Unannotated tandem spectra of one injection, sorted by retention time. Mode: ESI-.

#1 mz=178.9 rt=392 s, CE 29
179.0 10
162.0 3
160.8 100
159.8 3
158.9 5
153.0 3
150.0 4
148.9 11
146.9 2
142.9 50
140.8 4
134.9 57
134.0 13
130.9 10
124.9 2
118.7 26
117.0 8
112.8 6
106.3 5
100.0 2
88.6 26
86.8 7
70.7 3

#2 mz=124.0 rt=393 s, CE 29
123.9 25
105.9 3
104.9 21
103.9 12
92.8 3
91.8 6
79.6 69
61.8 100
59.6 3

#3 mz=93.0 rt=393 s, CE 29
92.7 100
90.1 1

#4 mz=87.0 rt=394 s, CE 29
86.7 100

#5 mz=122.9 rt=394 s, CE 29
122.8 100
106.0 1
104.8 11
103.9 4
94.7 2
93.8 2
78.9 1
59.7 5

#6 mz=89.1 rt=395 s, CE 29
88.8 100
58.9 1

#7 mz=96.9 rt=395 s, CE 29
96.7 100
52.7 3

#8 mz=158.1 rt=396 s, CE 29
158.1 100
141.0 1
139.0 2
113.0 2
111.9 1
111.0 1

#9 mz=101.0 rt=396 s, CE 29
100.8 100
81.8 2
72.9 1

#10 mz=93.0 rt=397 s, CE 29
92.8 100
91.7 12

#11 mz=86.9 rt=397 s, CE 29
86.7 100
85.8 10

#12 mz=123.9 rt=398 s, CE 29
123.9 30
105.8 3
104.9 11
104.1 4
91.9 3
79.6 65
61.7 100

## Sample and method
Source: Nicotiana tabacum
Material: leaf
Strain: White Burley
Method: LC-MS negative ion mode, Thermo LTQ
Dataset: M-CMV infected Nicotiana tabacum
